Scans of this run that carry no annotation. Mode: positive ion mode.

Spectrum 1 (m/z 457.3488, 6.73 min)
strong (>30%): 457.3499
medium (5-30%): 166.0946 455.3536
weak (<5%): 87.0547 89.0594 133.0889 135.0681 151.0858 191.1216 207.1780 256.2568 305.1701 307.2562 323.2366 363.3011 367.2085 424.7788 425.2308

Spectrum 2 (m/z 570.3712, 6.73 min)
strong (>30%): 570.3640
medium (5-30%): 133.0857 177.1172 567.4125 567.8798
weak (<5%): 85.1022 86.1036 113.1270 223.1600 228.2437 239.1505 244.1164 265.1666 296.2195 365.9942 376.1905 567.3474 568.3865

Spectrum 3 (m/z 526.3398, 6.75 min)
strong (>30%): 526.3392
medium (5-30%): 89.0566 133.0862
weak (<5%): 90.0606 127.1445 131.1055 210.1079 247.1303 371.2290 375.1972 417.3437 451.3261 465.3296 508.3651 509.3985 523.3499 523.8436 524.6549

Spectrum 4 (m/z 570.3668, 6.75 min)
strong (>30%): 570.3657
medium (5-30%): 89.0593 133.0842 177.1109 221.1384 567.8705 568.3572
weak (<5%): 79.0552 80.0517 183.2182 206.1414 301.2116 305.1709 307.1711 553.4370 559.3792 567.3660 567.4090

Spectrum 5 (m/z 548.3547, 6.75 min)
strong (>30%): 545.4000 548.3517
medium (5-30%): 89.0592 546.3561 546.4086
weak (<5%): 120.0842 155.1052 166.0833 177.1131 202.0856 270.2356 272.2700 338.2109 459.2812 498.0658 521.6618 545.8201 545.8722

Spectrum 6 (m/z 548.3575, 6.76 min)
strong (>30%): 548.3521
medium (5-30%): 89.0607 133.0834 545.3432 545.4022 546.3981
weak (<5%): 87.0409 141.0293 177.1142 215.0717 295.2071 297.1762 458.7909 504.1483 527.2239 530.3413 537.4890 545.8282

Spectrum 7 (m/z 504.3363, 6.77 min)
strong (>30%): 501.3773 502.3789
medium (5-30%): 83.0815 87.0790 89.0586 133.0910 151.0907 158.0977 175.1259 177.1122 199.7845 243.1608 346.2045 371.2227 402.7363 439.0387 501.2720 502.3437

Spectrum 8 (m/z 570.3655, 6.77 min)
strong (>30%): 570.3691
medium (5-30%): 89.0616 127.1466 133.0878 221.1426 533.8568 553.4265 553.4683 567.3535 567.8537 568.3439
weak (<5%): 121.0658 129.1276 177.1162 225.0497 318.1700 335.1621 559.3802

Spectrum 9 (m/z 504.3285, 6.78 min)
strong (>30%): 501.3778 504.3274
medium (5-30%): 89.0560 99.1182 177.1129 501.3297 502.3838
weak (<5%): 85.1002 87.0473 102.0679 133.0867 188.0987 243.1504 263.2060 271.2598 471.2804 501.4325 502.3131

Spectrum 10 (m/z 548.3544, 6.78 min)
strong (>30%): 545.4018 548.3515
medium (5-30%): 133.0840 537.3731 545.3405 545.8813 546.4067
weak (<5%): 89.0642 111.1192 122.9802 222.1368 243.1549 386.1872 496.2271 509.3608 527.6490 545.6686 546.3350

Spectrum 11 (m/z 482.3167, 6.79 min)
strong (>30%): 482.3113
medium (5-30%): 124.0790 133.0859 479.3155 479.8087 480.2933
weak (<5%): 85.1010 111.0821 148.1209 160.0595 161.1320 207.0457 239.1670 263.1511 272.0605 299.0750 460.2520 465.1414

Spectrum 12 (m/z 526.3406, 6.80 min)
strong (>30%): 526.3411
medium (5-30%): 523.3035
weak (<5%): 89.0580 133.0879 168.1069 193.1263 235.1576 242.1847 259.1344 272.2640 385.2226 389.2854 509.3976 523.8202 523.8496 524.3204 524.3619 524.6547

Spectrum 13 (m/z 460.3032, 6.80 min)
strong (>30%): 457.3502 458.3551 460.3024
medium (5-30%): 85.1021 109.1032 133.0820 147.1051 155.0926 177.1096 203.1793 212.9915 225.0464 265.0191 267.0029 300.0676 401.2256 413.2173 457.8026

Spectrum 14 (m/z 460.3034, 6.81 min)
strong (>30%): 457.3545 460.3010
medium (5-30%): 241.1574 283.0341 299.0607 457.3089 457.7885 458.3564
weak (<5%): 89.0612 107.0921 125.1289 133.0171 135.0790 199.1256 206.1303 225.0346 401.9451 458.3085

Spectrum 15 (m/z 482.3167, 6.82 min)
strong (>30%): 482.3146
medium (5-30%): 89.0609
weak (<5%): 155.0998 177.1099 223.0621 224.0626 225.0389 283.1714 297.0900 299.0713 318.7171 465.3793 465.7730 466.3908 479.3027 479.7805 479.8162 480.3136

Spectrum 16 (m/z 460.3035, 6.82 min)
strong (>30%): 457.3523 460.3015
medium (5-30%): 89.0591 223.0670 225.0405 458.3574
weak (<5%): 85.1021 87.0730 133.0791 139.1073 165.0175 282.1279 299.0628 319.2789 322.2540 402.1915 413.7607 457.7957

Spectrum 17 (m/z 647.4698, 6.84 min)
strong (>30%): 643.9088 647.4763
medium (5-30%): 183.2303 643.9933 644.4120 644.9273 645.0082 645.4255
weak (<5%): 108.0871 118.0947 166.0879 171.0922 221.1351 295.0962 303.1930 545.9641 591.3351 644.3262

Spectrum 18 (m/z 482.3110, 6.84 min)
strong (>30%): 482.3133
medium (5-30%): 89.0614 133.0879
weak (<5%): 99.1177 151.0866 169.1950 183.2050 201.1206 225.0412 238.1100 269.1069 325.2059 342.1237 366.1963 387.3012 421.2872 466.5290 479.8012

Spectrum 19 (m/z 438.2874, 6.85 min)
strong (>30%): 438.2899
medium (5-30%): 89.0607 99.1139
weak (<5%): 87.0421 144.0790 157.0823 160.0348 177.1084 188.0965 221.1403 239.1537 293.2751 299.2585 360.1883 418.2660 433.2860 435.7809 436.2835

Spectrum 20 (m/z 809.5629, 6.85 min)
strong (>30%): 809.5610
weak (<5%): 123.1179 131.0729 215.1280 281.1674 305.1684 512.2964 585.3364 602.3292 772.5699 805.5121 805.5648 806.0430 806.5222 806.5873 807.4462 807.5223 807.6928

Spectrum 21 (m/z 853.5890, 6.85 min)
strong (>30%): 853.5861
weak (<5%): 199.1247 207.1110 233.1523 245.1153 270.3206 287.1334 333.1048 452.2851 521.2413 569.5536 604.8669 735.5223 781.5312 833.8474 849.5147 850.5271 851.5579

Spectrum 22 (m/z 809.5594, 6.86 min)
strong (>30%): 809.5565
weak (<5%): 127.1113 227.1260 263.0774 263.1779 356.1326 428.2298 455.2280 477.2736 666.0707 741.4104 743.2458 750.4138 757.4093 805.4537 805.5117 806.5167 807.5544

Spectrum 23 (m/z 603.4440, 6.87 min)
strong (>30%): 603.4459
medium (5-30%): 133.0915 283.2603 599.8874 600.3970 600.8886 601.4413
weak (<5%): 125.0992 140.1183 228.0410 248.1302 248.1525 343.2722 390.2720 431.2444 507.2767 519.2256 578.3527

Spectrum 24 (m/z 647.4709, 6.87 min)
strong (>30%): 643.9135 647.4712
medium (5-30%): 621.3939 644.4135 644.9101 645.0207 645.3990
weak (<5%): 133.0813 239.2366 283.2653 363.1917 397.2481 497.2977 554.2937 627.4325 643.4082 644.0263 645.4472

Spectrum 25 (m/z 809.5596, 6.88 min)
strong (>30%): 809.5576
weak (<5%): 183.1044 217.0068 217.1577 283.1532 283.2598 403.7177 433.7066 518.8546 619.4042 668.3975 693.2384 693.3926 777.2531 805.5278 807.0158 807.4811 807.5535

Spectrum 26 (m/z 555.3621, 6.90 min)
strong (>30%): 555.3624
medium (5-30%): 552.8823 553.3462 553.4004
weak (<5%): 89.0026 117.0930 161.1012 177.1202 202.9163 221.1454 283.1729 286.2122 316.2948 369.2671 464.5685 474.2762 495.2837 552.3443

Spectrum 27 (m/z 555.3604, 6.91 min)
strong (>30%): 555.3602
medium (5-30%): 89.0568 552.3566 552.8914 553.3508
weak (<5%): 87.0438 99.0816 155.0093 183.2200 236.1845 248.1299 250.1620 252.9962 284.2700 438.4852 470.1870 531.1086 553.8473

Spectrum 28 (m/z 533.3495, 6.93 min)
strong (>30%): 533.3492
medium (5-30%): 89.0587 530.3330 531.3314 531.8294
weak (<5%): 127.1460 133.0865 177.1142 206.1150 260.9792 315.2985 316.2940 323.2594 329.2984 377.2237 512.8042 522.8181 531.3871

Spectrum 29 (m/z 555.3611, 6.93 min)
strong (>30%): 555.3607
medium (5-30%): 89.0582 553.3430
weak (<5%): 105.0686 133.0886 199.1265 207.0550 221.0765 303.1865 309.2835 522.3704 526.2974 534.8494 544.3781 544.9108 552.3624 552.6541 553.0066

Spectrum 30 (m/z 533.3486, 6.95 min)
strong (>30%): 533.3478
medium (5-30%): 531.3718 531.8479
weak (<5%): 89.0592 91.0741 102.0644 112.1190 113.1360 124.0782 133.0870 137.1045 176.0157 177.1111 199.1348 274.2729 413.3196 530.3607 531.3388

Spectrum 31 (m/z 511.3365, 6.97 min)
strong (>30%): 511.3342
medium (5-30%): 133.0869 508.3213 508.8624 509.3165
weak (<5%): 136.0077 139.0620 177.1135 195.1236 205.1573 247.0906 301.2139 331.1779 344.1902 378.0979 449.5464 508.9757 509.8038

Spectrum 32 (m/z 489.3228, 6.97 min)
strong (>30%): 489.3202
medium (5-30%): 89.0592 133.0905 177.1160 486.3275 486.8137 487.3374
weak (<5%): 141.1658 147.0964 155.1004 207.1771 208.1022 213.2235 308.2742 314.2836 367.1183 367.2139 426.2766

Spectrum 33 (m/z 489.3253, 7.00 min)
strong (>30%): 489.3207
medium (5-30%): 99.1127 212.0992 309.2842 367.2303 460.3190 486.8108
weak (<5%): 85.0922 103.0754 135.0771 177.1069 199.1084 208.1751 251.0810 257.1440 471.3709 472.2209 487.3474

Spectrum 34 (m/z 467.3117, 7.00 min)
strong (>30%): 467.3117
medium (5-30%): 89.0580 191.1280 464.3028 465.2963
weak (<5%): 83.0859 99.1124 107.0553 133.0849 177.1090 192.1304 206.1310 285.2820 286.2140 305.1682 311.3005 444.2719 465.7954

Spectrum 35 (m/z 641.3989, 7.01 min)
strong (>30%): 641.3963
medium (5-30%): 133.0843 177.1138 309.2773 371.2292 638.3838 639.4166
weak (<5%): 111.1175 134.0950 148.0851 279.1987 310.2745 315.2803 323.7373 327.2004 353.3286 433.2459 597.8983

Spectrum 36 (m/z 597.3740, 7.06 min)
strong (>30%): 597.3741
medium (5-30%): 89.0607 91.0743 133.0861 309.2815 310.2819
weak (<5%): 98.0686 107.0687 183.2082 223.1563 264.2005 286.2108 316.2881 540.3688 563.3075 588.9070 594.2484 595.3640

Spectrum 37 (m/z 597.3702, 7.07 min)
strong (>30%): 597.3705
medium (5-30%): 309.2789 310.2861 595.3477 595.4068
weak (<5%): 85.1000 177.1135 186.0714 195.1207 207.0546 221.1421 283.2652 335.2185 355.2106 576.3537 586.3834 594.3610 594.4335

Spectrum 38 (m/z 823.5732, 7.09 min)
strong (>30%): 823.5746
medium (5-30%): 819.5306 820.5545
weak (<5%): 99.0787 103.0794 119.0493 183.9815 271.0816 369.2968 391.2006 486.7222 763.5098 776.4762 816.2094 818.9702 819.6061 820.6089 821.5617

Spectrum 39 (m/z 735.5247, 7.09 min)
strong (>30%): 735.5228
medium (5-30%): 733.4548
weak (<5%): 133.0857 191.1100 221.1493 264.1579 271.2682 283.2634 395.3228 445.3223 446.1844 552.1804 605.0586 677.4828 701.9486 718.1837 732.4437 732.5058

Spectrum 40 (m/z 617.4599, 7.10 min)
strong (>30%): 243.9432 247.9318 289.9441 475.9936 477.9875 540.0057 617.4601
medium (5-30%): 212.9138 245.9352 248.9170 254.9267 274.9336 287.9476 291.9373 329.9581 393.9669 413.9743 558.0252

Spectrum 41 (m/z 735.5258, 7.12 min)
strong (>30%): 735.5236
weak (<5%): 80.9487 111.1172 162.0156 167.1149 221.1925 275.1393 333.1818 348.2270 369.2332 429.3690 493.3527 554.3561 603.8600 627.6375 731.5039 732.4927 733.4566

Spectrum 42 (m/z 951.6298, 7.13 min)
strong (>30%): 951.6246
weak (<5%): 139.1480 333.0344 459.2734 520.3749 611.8865 668.3319 705.7626 736.4380 787.5755 792.4367 813.5163 881.0023 915.2146 928.7814 933.5496 942.0156 949.5594

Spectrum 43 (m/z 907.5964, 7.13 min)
strong (>30%): 907.5951
weak (<5%): 136.0054 177.1123 223.1057 237.1372 249.1871 308.2777 331.2039 533.8742 555.2038 655.5194 707.3541 755.4517 904.5233 904.6118 905.5760 905.7943 905.8746

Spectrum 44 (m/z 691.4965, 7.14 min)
strong (>30%): 691.4976
weak (<5%): 95.0467 99.1034 283.2664 352.2577 375.2469 415.2762 428.2708 431.2667 687.4725 687.8747 688.3156 688.4029 688.4531 688.5498 689.3692 689.4815 689.9079

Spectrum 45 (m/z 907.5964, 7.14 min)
strong (>30%): 907.5959
weak (<5%): 133.0855 164.8970 219.0510 235.1599 309.2775 310.2809 310.3215 447.0135 450.3979 561.3269 581.3265 625.3097 672.9325 781.1253 901.5635 904.5354 905.5374

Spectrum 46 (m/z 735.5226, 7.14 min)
strong (>30%): 735.5245
medium (5-30%): 732.4945
weak (<5%): 85.1025 127.1110 149.0611 289.2075 291.1769 324.9549 356.0390 375.1737 397.3535 441.2398 582.4625 675.4056 703.4311 731.4819 733.4588 733.5007

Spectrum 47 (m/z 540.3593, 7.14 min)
strong (>30%): 540.3608
medium (5-30%): 99.1152 133.0854 309.2737 334.0118 523.4411 524.4235 537.8967 538.3140
weak (<5%): 89.0565 123.0836 155.0653 160.0873 329.2146 483.2890 537.3383 537.4050 538.4459

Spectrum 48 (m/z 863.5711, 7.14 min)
strong (>30%): 863.5699
weak (<5%): 121.0896 143.1102 291.1762 327.2339 353.3137 387.0165 507.3025 533.2921 551.2452 585.4107 595.3245 702.2832 761.4417 843.5334 846.0400 849.4979 856.5251

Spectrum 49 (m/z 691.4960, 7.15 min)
strong (>30%): 691.4964
weak (<5%): 145.1037 181.0094 203.0537 215.1506 227.1255 227.1824 237.1566 241.1470 268.1611 321.2426 471.3379 620.0791 687.9193 688.4647 689.4182 689.4785 689.5353

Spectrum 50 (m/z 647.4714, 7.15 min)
strong (>30%): 647.4713
medium (5-30%): 645.4445
weak (<5%): 181.1096 184.0680 188.1161 290.7816 313.2624 323.2326 403.3151 477.3389 482.2967 503.2558 505.1524 582.0244 589.3786 637.3507 644.0165 645.3932

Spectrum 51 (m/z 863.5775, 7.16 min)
strong (>30%): 863.5707
weak (<5%): 95.0499 117.0890 133.0858 173.0804 239.0764 285.2784 302.9376 310.2801 321.1251 407.2294 421.1196 622.8813 649.7238 735.4708 861.5208 861.6301 862.0271

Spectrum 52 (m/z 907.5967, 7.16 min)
strong (>30%): 907.5948
weak (<5%): 282.1051 301.9046 303.1761 393.1846 421.2054 461.2610 481.1990 546.2971 562.8633 625.3374 741.6815 882.0255 898.3274 898.7366 904.5084 905.5038 905.5753

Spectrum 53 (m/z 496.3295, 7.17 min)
strong (>30%): 496.3305
medium (5-30%): 147.1007 166.0896 285.2780 493.3119
weak (<5%): 85.1002 89.0471 183.2203 199.1443 217.0790 241.2026 247.1290 286.1606 309.2840 333.2875 389.2228 479.3467 493.2724

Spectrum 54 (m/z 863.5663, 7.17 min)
strong (>30%): 863.5695
medium (5-30%): 133.0890 861.5472
weak (<5%): 103.0423 154.0954 236.1583 239.1269 250.0444 257.1338 303.1129 304.1751 389.1362 425.1918 581.3169 611.4516 719.4394 841.5120 859.5324

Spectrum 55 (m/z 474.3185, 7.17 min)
strong (>30%): 474.3176
medium (5-30%): 107.0830 109.0519 151.0887 161.1411 167.0975 177.1530 184.1215 263.9711 280.2541 293.2901 309.2818 313.2726 471.3336 471.3644 471.8187 472.3649
weak (<5%): 99.1187

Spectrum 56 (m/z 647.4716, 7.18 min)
strong (>30%): 647.4704
weak (<5%): 109.0986 133.0895 171.1104 174.0946 184.0741 225.1259 335.1841 347.1947 366.2219 454.3583 591.3493 613.4070 644.0068 644.3977 644.4363 645.0056 645.4586

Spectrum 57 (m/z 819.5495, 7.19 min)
strong (>30%): 819.5471
weak (<5%): 177.1072 184.0721 187.1314 239.1080 305.2505 391.2183 437.3363 540.8519 701.3488 718.1827 815.5273 816.0042 816.2095 816.7327 817.0048 817.4966 817.9374

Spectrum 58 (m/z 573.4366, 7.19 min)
strong (>30%): 573.4323
medium (5-30%): 188.1488 571.4119
weak (<5%): 131.0700 137.0542 194.9738 233.1795 321.1693 337.1021 402.7728 418.2291 469.8872 519.3472 547.8564 561.3604 569.8860 570.3774 571.3282

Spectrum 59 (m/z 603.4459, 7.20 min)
strong (>30%): 603.4473
weak (<5%): 135.1030 177.1194 282.9718 289.1597 301.2288 329.3090 345.2189 393.3394 447.3452 517.2098 565.3585 574.3437 599.4164 600.3596 600.4183 601.3769 601.4184

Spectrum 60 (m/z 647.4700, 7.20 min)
strong (>30%): 647.4705
weak (<5%): 83.0596 155.1110 201.1323 283.2654 286.2108 307.3080 356.1786 365.1090 409.3259 583.4333 585.4384 611.4261 643.4405 644.0146 644.4310 645.4479 645.8842

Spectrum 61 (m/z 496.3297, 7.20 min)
strong (>30%): 496.3326
medium (5-30%): 199.1316 247.1707 251.0773 279.1779 493.3296 493.8070
weak (<5%): 82.9419 97.0587 100.1191 104.0844 193.0883 253.1554 316.2800 411.2523 475.3246 477.3691 493.3719

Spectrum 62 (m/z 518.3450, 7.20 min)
strong (>30%): 518.3409
medium (5-30%): 89.0580 146.0909 149.1299 221.1465 261.0057 292.2747 384.9383 515.3928 515.8350 516.3508 516.4001
weak (<5%): 85.0990 107.0686 164.0328 166.1671 293.7309 327.2036

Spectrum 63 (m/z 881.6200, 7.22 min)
strong (>30%): 881.6161
medium (5-30%): 280.2120 820.5556 877.5342
weak (<5%): 133.0869 194.1234 363.2021 399.2548 484.1028 520.5775 823.5709 867.3507 878.5131 878.5496 878.7068 879.0082 879.5114 879.5815

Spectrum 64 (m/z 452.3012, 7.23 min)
strong (>30%): 452.3037
medium (5-30%): 101.0620 109.1023 148.0988 169.0519 203.0384 217.0427 249.0501 267.9400 290.9825 293.2360 417.2064 421.2274 431.3223 434.2524 435.3318 443.2799 449.7917

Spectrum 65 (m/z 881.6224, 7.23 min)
strong (>30%): 881.6146
weak (<5%): 260.0286 293.2092 309.2870 314.1754 393.3363 400.1703 405.1411 461.2160 467.3806 471.2538 624.4891 820.5507 843.2720 878.2545 878.5719 878.9232 879.4474

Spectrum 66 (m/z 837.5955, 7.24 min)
strong (>30%): 837.5906
medium (5-30%): 775.0446 835.5294 835.5800
weak (<5%): 253.1548 307.1857 307.2607 313.2601 403.1486 646.8705 651.5118 733.4103 765.4750 782.5320 833.4944 834.0541 834.5393 836.0040

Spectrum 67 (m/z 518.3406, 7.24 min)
strong (>30%): 515.3934 518.3428
medium (5-30%): 85.0995 101.0590 277.0718 516.3228 516.4047
weak (<5%): 97.0464 101.0957 181.0336 185.1376 261.0432 261.1281 288.6954 356.2356 361.7701 501.3732 515.2984

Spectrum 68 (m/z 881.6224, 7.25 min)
strong (>30%): 881.6177
medium (5-30%): 321.1276 558.1412 879.5756 879.6397
weak (<5%): 104.0429 309.2807 310.9209 322.2566 486.1982 536.2647 587.3384 611.2125 776.7662 819.9044 824.5802 877.5202 879.5253

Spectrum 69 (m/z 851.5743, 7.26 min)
strong (>30%): 851.5740
medium (5-30%): 309.2760 848.0030 848.5472 849.0505 850.0056
weak (<5%): 133.1110 233.1687 595.3453 675.4398 723.9395 804.4581 833.4048 846.4866 847.8513 848.5020 849.4214 849.5554

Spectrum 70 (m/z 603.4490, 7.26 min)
strong (>30%): 603.4446
weak (<5%): 99.1174 123.1171 183.1047 189.0955 193.0802 209.1151 283.1786 308.2685 328.2093 377.0226 422.9308 472.9107 503.3080 506.2838 566.3342 600.4058 601.4166

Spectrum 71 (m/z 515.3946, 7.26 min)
strong (>30%): 515.3961
medium (5-30%): 89.0587 513.3614
weak (<5%): 85.1003 133.0845 225.0120 286.2165 291.1069 301.2242 355.0459 365.7036 375.3013 413.2974 468.0200 495.4221 507.3486 511.3536 512.3321

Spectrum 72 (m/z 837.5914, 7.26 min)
strong (>30%): 837.5934
weak (<5%): 83.0523 136.0895 320.1883 329.1733 344.2533 348.3293 398.1840 537.3577 538.3495 550.3398 585.2778 595.3432 806.4600 833.4723 833.5231 835.5521 836.0435

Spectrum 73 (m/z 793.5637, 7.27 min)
strong (>30%): 793.5640
medium (5-30%): 791.5143
weak (<5%): 175.0736 191.0344 233.1848 261.1559 285.0156 309.2823 491.3452 604.5443 620.3810 670.5023 762.9769 782.4972 789.4811 790.3683 790.4935 791.1140

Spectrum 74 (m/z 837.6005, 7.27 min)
strong (>30%): 837.5919
weak (<5%): 80.9469 252.9571 267.0293 277.1599 380.9501 387.2557 427.2421 477.2694 571.3336 636.3859 653.5425 689.4399 792.3941 833.6309 834.6580 835.5095 835.5865
